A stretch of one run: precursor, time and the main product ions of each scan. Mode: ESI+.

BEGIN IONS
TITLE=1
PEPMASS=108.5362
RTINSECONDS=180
87.004 999
86.004 567
90.944 500
97.989 449
89.966 195
END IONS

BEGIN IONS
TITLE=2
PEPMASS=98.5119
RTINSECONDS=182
88.024 999
87.001 522
END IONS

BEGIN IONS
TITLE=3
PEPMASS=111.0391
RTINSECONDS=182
99.014 999
97.029 454
88.001 368
98.028 343
111.042 267
92.943 232
79.017 187
90.909 86
96.006 71
END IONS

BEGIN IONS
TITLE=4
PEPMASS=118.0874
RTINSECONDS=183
118.085 999
107.520 395
END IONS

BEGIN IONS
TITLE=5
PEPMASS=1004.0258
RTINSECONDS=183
943.991 999
84.914 658
944.992 589
181.058 563
547.215 538
961.141 538
311.040 529
357.159 529
250.080 487
867.620 478
END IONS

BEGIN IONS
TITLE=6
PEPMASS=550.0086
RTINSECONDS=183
526.986 999
538.990 486
250.911 460
98.975 453
471.490 420
527.506 420
526.490 406
133.970 400
538.474 400
369.695 393
END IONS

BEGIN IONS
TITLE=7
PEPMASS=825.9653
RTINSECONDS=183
825.965 999
649.361 453
447.913 371
508.764 340
644.023 340
401.988 335
556.263 330
533.177 324
576.673 324
459.958 304
END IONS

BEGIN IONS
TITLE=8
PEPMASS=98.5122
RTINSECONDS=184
87.008 999
88.023 951
END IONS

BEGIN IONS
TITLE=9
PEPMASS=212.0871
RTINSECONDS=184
130.086 999
111.050 686
212.085 573
173.068 530
133.088 487
184.099 487
169.946 469
142.984 443
193.088 426
167.113 365
END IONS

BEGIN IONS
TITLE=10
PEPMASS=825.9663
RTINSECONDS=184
825.957 999
640.532 634
509.046 582
702.128 547
263.908 539
577.972 530
267.152 487
378.233 487
559.921 487
581.303 478
END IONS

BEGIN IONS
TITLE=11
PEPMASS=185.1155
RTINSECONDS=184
185.114 999
153.063 573
127.037 521
139.077 469
143.956 426
149.013 417
126.966 365
167.100 365
132.969 356
167.066 313
END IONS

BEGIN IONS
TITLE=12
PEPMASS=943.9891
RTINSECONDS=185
943.981 999
265.003 200
671.059 153
631.523 150
696.089 147
760.016 142
923.160 142
783.007 139
396.195 136
617.144 131
END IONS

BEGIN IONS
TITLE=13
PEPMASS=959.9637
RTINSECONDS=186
959.956 999
810.297 447
678.552 424
877.191 416
334.156 409
393.169 401
409.219 394
465.822 379
496.969 348
609.945 348
END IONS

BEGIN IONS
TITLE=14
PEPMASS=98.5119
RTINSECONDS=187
88.023 999
89.026 433
END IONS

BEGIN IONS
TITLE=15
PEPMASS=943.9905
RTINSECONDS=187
943.992 999
381.014 126
522.059 123
285.136 121
787.553 117
848.689 117
751.001 115
179.068 113
291.130 112
372.119 102
END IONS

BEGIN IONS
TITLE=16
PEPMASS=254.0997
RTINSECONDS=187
172.099 999
97.105 746
137.110 746
195.004 736
172.120 626
173.100 615
185.946 604
213.919 604
237.220 483
87.041 461
END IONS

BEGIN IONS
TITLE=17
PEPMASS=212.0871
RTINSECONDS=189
212.087 999
195.124 653
180.041 599
176.936 530
149.063 522
130.089 461
170.971 438
131.934 423
178.043 400
195.985 392
END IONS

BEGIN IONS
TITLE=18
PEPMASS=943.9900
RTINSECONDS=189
943.994 999
107.967 390
467.093 353
135.005 344
758.925 293
417.167 288
836.939 283
441.199 260
619.195 246
856.176 246
END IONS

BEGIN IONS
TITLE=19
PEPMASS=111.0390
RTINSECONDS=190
99.013 999
88.020 969
87.002 939
END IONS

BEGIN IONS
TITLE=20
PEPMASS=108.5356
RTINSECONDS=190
96.013 999
98.022 891
90.946 738
97.990 584
87.043 384
END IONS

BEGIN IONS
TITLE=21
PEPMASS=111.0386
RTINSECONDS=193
88.020 999
99.015 814
96.010 655
87.004 487
END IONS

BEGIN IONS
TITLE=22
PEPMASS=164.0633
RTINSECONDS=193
99.068 999
139.981 999
153.056 890
127.091 703
89.058 687
154.802 422
END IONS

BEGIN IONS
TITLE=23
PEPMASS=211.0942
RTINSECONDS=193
211.092 999
195.122 199
153.027 152
153.091 148
165.040 148
145.048 144
98.993 133
149.056 127
165.012 125
193.140 121
END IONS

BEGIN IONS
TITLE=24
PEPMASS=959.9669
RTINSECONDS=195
959.966 999
567.989 534
534.160 368
446.077 293
695.281 293
684.863 281
747.300 281
391.032 258
846.073 258
439.088 235
END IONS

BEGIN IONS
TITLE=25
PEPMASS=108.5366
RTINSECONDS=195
98.015 999
87.003 975
END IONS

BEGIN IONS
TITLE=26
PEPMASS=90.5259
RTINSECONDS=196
88.018 999
79.019 526
END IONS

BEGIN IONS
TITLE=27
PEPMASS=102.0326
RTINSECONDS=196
88.023 999
100.028 388
79.020 303
97.028 298
94.083 117
97.074 58
END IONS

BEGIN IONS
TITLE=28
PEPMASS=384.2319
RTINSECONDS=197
384.231 999
347.088 607
191.104 533
177.110 446
337.164 439
267.110 385
165.091 378
300.191 371
367.276 331
367.390 331
END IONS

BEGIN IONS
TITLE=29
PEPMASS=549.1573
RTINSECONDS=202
549.155 999
115.955 644
140.068 536
434.042 478
184.072 470
367.215 463
526.995 434
133.967 427
527.994 427
204.054 398
END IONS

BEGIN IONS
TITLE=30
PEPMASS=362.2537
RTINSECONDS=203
326.234 999
251.199 852
327.235 793
362.258 735
183.147 540
345.242 505
344.240 500
93.070 411
199.171 400
76.037 394
END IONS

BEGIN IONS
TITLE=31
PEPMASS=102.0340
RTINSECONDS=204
79.018 999
88.024 630
84.958 446
END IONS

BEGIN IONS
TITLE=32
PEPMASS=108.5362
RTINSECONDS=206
104.018 999
98.016 169
END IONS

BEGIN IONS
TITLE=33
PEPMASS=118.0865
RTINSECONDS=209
118.086 999
97.989 393
END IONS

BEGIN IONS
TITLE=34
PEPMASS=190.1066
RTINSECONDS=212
190.104 999
101.095 550
149.951 421
131.090 392
169.025 349
125.093 335
130.083 325
155.977 320
144.094 315
88.044 311
END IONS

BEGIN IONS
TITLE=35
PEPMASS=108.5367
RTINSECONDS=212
98.513 999
97.516 461
87.004 333
99.540 310
79.520 260
89.504 146
END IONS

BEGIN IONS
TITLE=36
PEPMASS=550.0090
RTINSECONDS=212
115.961 999
528.001 681
248.997 601
530.528 539
246.922 521
250.913 504
357.039 495
471.352 495
444.873 477
343.177 469
END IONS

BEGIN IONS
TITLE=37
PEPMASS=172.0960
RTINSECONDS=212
172.095 999
131.930 630
153.091 456
109.957 389
114.981 362
118.969 349
144.080 349
113.964 335
98.987 329
155.104 295
END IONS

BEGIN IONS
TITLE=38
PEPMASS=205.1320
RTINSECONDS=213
205.134 999
118.069 542
145.000 542
130.087 431
177.023 293
180.022 241
178.229 190
151.893 121
107.901 52
END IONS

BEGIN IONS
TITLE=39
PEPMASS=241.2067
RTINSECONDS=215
174.964 999
225.152 986
171.138 782
117.084 666
161.133 628
137.096 589
179.028 589
163.921 538
END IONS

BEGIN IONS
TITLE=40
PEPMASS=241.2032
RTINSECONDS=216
241.201 999
225.033 272
207.109 241
200.075 184
114.034 180
123.116 180
163.105 177
232.134 166
217.933 156
149.100 150
END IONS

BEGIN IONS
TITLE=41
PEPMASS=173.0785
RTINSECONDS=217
173.078 999
155.109 565
83.087 519
169.949 503
125.904 496
97.064 488
131.928 465
149.978 434
154.074 434
109.100 395
END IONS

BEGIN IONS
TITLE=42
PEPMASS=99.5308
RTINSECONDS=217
79.018 999
87.004 916
88.027 749
97.027 166
END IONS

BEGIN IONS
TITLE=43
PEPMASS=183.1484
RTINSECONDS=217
156.137 999
159.966 645
183.148 544
144.002 404
147.078 359
100.943 331
131.996 303
160.070 303
158.973 298
115.874 292
END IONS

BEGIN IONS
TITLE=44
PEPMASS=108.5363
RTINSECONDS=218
87.004 999
107.015 675
90.948 606
89.007 384
END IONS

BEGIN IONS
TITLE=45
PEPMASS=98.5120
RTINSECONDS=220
87.004 999
88.021 984
96.011 924
80.973 328
END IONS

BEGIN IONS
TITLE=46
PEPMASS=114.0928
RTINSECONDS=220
114.092 999
97.064 273
91.538 87
END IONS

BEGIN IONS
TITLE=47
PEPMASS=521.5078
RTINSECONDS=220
498.488 999
516.519 583
286.169 555
419.114 518
293.094 509
423.034 509
507.502 500
431.953 472
436.983 462
277.078 453
END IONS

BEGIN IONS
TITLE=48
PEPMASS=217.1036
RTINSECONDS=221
217.105 999
158.087 284
172.101 192
183.929 147
181.221 110
207.828 73
193.174 55
END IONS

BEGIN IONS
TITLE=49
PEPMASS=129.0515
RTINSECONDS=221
129.055 999
113.964 290
113.979 206
END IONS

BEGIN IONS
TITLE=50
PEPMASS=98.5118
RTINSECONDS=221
79.019 999
96.008 923
77.998 885
88.025 872
80.995 581
87.002 480
END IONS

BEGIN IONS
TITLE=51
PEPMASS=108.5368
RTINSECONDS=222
89.005 999
87.002 816
95.972 549
96.052 549
END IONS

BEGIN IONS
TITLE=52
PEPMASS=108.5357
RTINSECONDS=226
87.002 999
97.029 518
88.025 458
98.012 360
90.945 346
86.015 98
END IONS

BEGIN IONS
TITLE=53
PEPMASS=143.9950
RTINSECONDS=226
121.965 999
133.053 675
126.013 629
84.959 592
127.071 574
141.054 509
127.004 435
125.982 361
END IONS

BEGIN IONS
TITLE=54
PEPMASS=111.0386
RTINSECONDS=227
88.021 999
79.021 757
87.004 726
99.017 717
100.036 686
98.890 303
END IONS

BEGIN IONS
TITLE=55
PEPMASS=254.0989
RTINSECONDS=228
172.098 999
177.094 655
213.021 591
85.030 576
170.052 424
194.050 424
149.093 408
95.085 392
127.145 376
176.989 352
END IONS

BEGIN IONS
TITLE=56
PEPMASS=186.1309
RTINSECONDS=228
127.093 999
163.115 731
164.112 555
171.973 490
99.060 462
145.976 462
181.122 453
145.105 342
91.052 324
127.985 278
END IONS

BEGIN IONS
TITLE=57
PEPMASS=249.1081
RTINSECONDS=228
150.973 999
191.082 928
174.126 913
152.985 885
173.091 756
170.050 670
217.006 357
172.093 314
171.028 257
END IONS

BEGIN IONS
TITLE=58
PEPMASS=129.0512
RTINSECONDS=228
129.050 999
118.041 714
97.027 520
97.989 437
121.027 428
111.049 395
98.060 252
END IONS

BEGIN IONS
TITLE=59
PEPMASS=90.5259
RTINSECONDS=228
88.024 999
79.018 842
88.105 222
END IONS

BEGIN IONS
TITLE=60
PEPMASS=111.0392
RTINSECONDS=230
108.017 999
88.025 931
97.030 889
106.026 889
99.017 766
96.006 725
100.040 684
87.004 575
93.056 315
100.895 315
END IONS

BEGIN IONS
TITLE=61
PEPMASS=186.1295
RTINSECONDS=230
186.129 999
163.114 847
141.094 576
166.076 567
181.130 543
162.002 536
145.101 527
174.055 519
165.025 488
158.052 480
END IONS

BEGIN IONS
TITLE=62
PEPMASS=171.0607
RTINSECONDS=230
149.064 999
171.061 819
86.988 476
153.950 468
130.982 453
151.951 453
152.972 382
151.971 367
130.966 328
165.956 281
END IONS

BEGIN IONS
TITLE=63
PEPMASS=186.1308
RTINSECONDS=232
163.114 999
181.130 491
174.055 351
167.957 319
174.990 302
169.051 275
145.105 254
139.115 216
141.087 211
127.091 189
END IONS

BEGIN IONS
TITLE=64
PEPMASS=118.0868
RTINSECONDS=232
118.088 999
117.961 181
118.125 159
118.140 105
END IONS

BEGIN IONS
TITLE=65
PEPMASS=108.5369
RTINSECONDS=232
87.003 999
96.008 770
98.010 722
91.052 457
END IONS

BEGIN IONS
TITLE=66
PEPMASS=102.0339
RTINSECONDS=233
79.018 999
92.043 984
97.027 984
84.081 970
97.007 840
88.022 811
91.025 811
92.075 463
88.885 405
91.002 391
END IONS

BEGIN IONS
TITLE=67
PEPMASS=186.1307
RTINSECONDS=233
163.112 999
127.093 618
186.131 618
163.140 394
128.095 335
151.940 329
161.095 302
164.111 296
161.964 283
151.114 276
END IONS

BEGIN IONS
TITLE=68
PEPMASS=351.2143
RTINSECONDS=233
91.054 999
83.049 880
298.142 815
244.930 749
137.024 723
334.203 723
347.188 723
197.131 710
260.938 684
212.989 657
END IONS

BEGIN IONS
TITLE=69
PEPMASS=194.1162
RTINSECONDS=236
194.113 999
108.959 500
107.959 436
176.080 436
150.941 400
170.966 400
153.090 381
171.044 354
147.078 345
169.964 309
END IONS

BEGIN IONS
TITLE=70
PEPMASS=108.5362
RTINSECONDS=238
98.512 999
97.513 339
91.257 109
75.526 33
END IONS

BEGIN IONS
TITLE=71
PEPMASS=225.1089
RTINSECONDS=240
225.106 999
172.065 571
193.011 526
151.110 481
141.959 398
156.004 376
209.194 323
188.926 308
134.996 270
195.085 248
END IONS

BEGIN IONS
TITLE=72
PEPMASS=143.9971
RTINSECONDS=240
84.960 999
121.964 770
108.988 623
143.999 586
88.951 532
98.119 513
125.964 412
128.063 376
85.028 312
125.980 312
END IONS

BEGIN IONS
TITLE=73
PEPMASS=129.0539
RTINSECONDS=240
129.054 999
97.041 752
97.991 561
102.066 494
115.996 123
END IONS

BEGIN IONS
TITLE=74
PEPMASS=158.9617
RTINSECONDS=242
126.044 999
97.970 975
148.010 767
95.083 743
141.958 719
101.081 670
88.076 585
109.999 524
128.949 512
153.955 292
END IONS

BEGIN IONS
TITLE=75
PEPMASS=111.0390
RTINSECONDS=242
100.034 999
79.021 936
111.042 874
99.009 858
99.031 328
END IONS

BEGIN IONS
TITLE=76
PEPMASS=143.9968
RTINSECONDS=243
121.965 999
103.954 936
131.960 618
84.959 572
122.022 518
143.993 518
125.983 509
125.073 472
103.047 445
102.012 390
END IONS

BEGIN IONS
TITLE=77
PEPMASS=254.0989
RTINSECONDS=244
254.099 999
172.096 988
105.040 403
151.110 317
111.115 274
194.075 242
98.093 236
216.942 226
171.987 220
245.936 215
END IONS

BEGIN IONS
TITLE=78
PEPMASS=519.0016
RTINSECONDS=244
507.497 999
121.104 500
240.048 491
309.056 491
345.091 483
189.082 475
422.891 475
426.295 466
424.180 458
439.101 458
END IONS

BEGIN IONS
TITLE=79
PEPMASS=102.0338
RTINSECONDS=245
79.017 999
88.022 564
89.024 392
84.956 328
97.033 221
102.036 93
80.031 86
END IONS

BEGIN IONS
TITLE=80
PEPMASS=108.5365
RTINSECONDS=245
87.004 999
88.007 999
96.008 787
89.026 681
END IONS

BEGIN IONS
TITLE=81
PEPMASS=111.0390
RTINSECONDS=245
87.002 999
99.010 556
105.014 540
97.025 532
88.020 443
102.036 427
96.008 354
END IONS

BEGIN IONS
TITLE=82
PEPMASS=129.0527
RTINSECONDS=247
117.540 999
92.673 285
110.243 214
97.058 182
117.596 151
113.498 119
END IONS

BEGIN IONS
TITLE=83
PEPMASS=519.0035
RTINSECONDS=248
498.487 999
197.109 530
498.526 426
124.079 377
507.500 339
417.248 328
489.495 328
437.366 322
482.247 322
293.179 311
END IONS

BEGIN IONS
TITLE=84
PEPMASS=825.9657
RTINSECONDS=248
825.965 999
469.916 333
587.305 314
261.031 295
479.218 290
435.215 257
718.366 257
586.010 252
787.855 228
399.895 219
END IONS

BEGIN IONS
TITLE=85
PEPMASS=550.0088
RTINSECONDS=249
526.987 999
115.964 578
284.068 553
330.937 520
332.225 487
95.011 479
465.128 479
519.505 479
527.506 462
228.112 454
END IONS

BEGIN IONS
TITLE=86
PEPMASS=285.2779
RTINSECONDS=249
285.281 999
86.061 628
269.246 548
126.096 486
125.060 477
139.106 469
164.933 469
224.127 416
203.030 407
238.060 407
END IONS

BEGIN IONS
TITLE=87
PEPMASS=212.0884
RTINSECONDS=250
212.090 999
179.060 530
154.990 477
188.099 462
152.069 454
151.112 393
130.086 356
209.100 356
83.085 325
169.954 318
END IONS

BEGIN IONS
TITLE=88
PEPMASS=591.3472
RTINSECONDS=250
278.190 999
233.129 535
500.107 389
506.162 362
447.279 324
294.071 319
536.027 313
572.023 313
196.022 302
192.144 297
END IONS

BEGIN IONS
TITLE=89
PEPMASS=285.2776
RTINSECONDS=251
285.276 999
263.077 240
167.105 228
191.008 216
206.081 216
103.077 212
243.178 208
95.086 205
179.151 205
95.050 201
END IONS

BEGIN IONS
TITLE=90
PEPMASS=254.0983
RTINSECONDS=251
254.098 999
172.097 469
171.140 448
195.151 413
137.096 400
167.146 393
171.992 393
250.106 372
173.096 365
158.024 344
END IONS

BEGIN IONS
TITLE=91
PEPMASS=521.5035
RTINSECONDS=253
507.495 999
498.487 726
519.289 507
210.920 361
512.731 346
339.097 322
169.118 302
498.996 297
191.085 283
365.119 283
END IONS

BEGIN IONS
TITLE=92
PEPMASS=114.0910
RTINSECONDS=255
114.091 999
92.981 85
END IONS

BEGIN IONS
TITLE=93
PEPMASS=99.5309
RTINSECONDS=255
88.023 999
END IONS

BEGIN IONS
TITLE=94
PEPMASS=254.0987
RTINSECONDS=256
254.097 999
172.099 433
178.122 341
140.035 335
163.077 335
151.088 329
211.018 323
212.010 323
214.090 306
230.001 271
END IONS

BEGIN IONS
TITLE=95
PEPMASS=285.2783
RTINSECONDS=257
285.278 999
95.087 985
174.882 985
97.027 891
157.071 823
83.085 783
276.285 783
100.120 716
97.076 688
167.141 675
END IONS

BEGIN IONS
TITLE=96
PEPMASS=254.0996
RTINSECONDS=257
172.096 999
254.097 840
111.113 710
128.989 427
223.996 420
157.024 386
176.030 379
80.952 372
87.043 372
219.214 365
END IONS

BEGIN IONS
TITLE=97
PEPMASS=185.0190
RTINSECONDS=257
163.114 999
126.053 594
121.064 495
171.986 495
185.022 459
163.041 414
181.130 387
167.995 279
140.994 198
124.033 162
END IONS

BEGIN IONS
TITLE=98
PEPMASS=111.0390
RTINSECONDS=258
87.001 999
88.024 941
79.023 930
99.015 551
79.072 195
END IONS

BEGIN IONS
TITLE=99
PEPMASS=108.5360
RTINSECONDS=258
88.020 999
87.006 948
96.015 948
106.028 819
98.888 538
90.951 474
END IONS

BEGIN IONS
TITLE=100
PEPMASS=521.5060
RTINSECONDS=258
498.488 999
451.505 546
424.032 510
452.511 503
473.789 503
191.952 496
508.508 446
510.496 439
115.071 431
317.851 431
END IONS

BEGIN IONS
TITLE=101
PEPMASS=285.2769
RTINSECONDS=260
147.078 999
190.135 983
268.027 935
215.016 919
185.177 872
97.064 824
217.927 824
123.047 808
113.060 793
267.175 697
END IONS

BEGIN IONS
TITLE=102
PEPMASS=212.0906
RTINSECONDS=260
195.132 999
130.086 699
150.063 666
135.972 641
158.022 441
178.056 425
153.125 416
86.063 366
97.068 366
130.984 341
END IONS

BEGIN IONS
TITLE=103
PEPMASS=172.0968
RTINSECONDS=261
153.982 999
151.112 971
148.980 957
137.959 774
114.090 746
END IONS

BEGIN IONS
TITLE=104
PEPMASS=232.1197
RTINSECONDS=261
232.120 999
201.052 985
192.056 844
151.083 802
84.960 788
87.041 760
172.092 746
152.081 703
208.100 703
216.012 661
END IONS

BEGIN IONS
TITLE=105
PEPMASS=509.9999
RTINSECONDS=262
507.285 999
361.860 708
289.007 663
499.889 636
380.234 599
464.271 563
222.822 554
449.864 554
207.009 527
212.085 527
END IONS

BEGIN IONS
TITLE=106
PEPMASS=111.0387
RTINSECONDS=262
97.029 999
79.016 774
87.002 681
99.015 582
91.023 457
88.021 450
108.015 357
96.009 258
80.003 99
99.086 93
END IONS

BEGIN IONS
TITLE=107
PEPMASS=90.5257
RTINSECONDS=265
79.017 999
87.006 298
88.025 286
END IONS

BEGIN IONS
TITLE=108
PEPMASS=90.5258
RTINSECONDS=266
79.019 999
85.479 200
88.880 35
END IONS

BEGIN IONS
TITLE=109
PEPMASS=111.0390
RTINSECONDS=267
91.037 999
99.015 874
88.023 763
89.125 763
79.017 666
87.008 319
99.867 277
END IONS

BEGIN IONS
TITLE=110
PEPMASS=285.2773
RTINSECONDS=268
285.275 999
103.073 707
240.230 627
83.087 403
263.078 348
165.127 341
267.185 329
117.095 316
143.068 316
95.048 292
END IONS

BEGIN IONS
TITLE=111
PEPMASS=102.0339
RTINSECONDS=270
88.024 999
97.030 519
79.014 471
84.960 280
92.893 120
END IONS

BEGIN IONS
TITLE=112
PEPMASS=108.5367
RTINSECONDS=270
98.014 999
106.035 935
97.029 744
96.012 712
87.008 627
77.998 595
88.023 574
95.026 436
99.098 425
98.136 223
END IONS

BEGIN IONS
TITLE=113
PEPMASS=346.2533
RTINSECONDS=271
328.247 999
271.222 965
310.237 726
197.134 709
329.259 658
165.129 640
249.273 598
148.131 555
76.035 529
233.013 529
END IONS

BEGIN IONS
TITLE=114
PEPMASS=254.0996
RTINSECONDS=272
254.099 999
172.096 986
85.109 496
116.998 389
181.104 389
213.007 369
186.016 362
237.226 329
194.915 322
123.076 295
END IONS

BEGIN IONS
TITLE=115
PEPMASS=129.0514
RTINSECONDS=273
129.053 999
92.939 586
83.047 431
111.963 431
112.090 403
END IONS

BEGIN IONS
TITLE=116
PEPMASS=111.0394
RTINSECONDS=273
88.023 999
99.013 999
97.027 711
87.004 695
100.010 687
100.032 551
79.016 496
98.016 440
102.026 256
98.991 240
END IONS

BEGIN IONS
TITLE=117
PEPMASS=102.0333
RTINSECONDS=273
79.018 999
88.024 928
97.029 878
100.036 528
89.026 514
80.014 457
84.962 407
END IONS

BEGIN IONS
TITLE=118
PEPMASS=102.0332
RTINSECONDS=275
97.028 999
88.020 482
79.016 447
91.027 403
88.120 307
END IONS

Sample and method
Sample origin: Homo sapiens
MS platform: maXis
Clinical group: healthy
Material: skin swab, Face
Method: C18 positive ESI, maXis Q-TOF
Treatment: personal products before study
Time: week 0
Title: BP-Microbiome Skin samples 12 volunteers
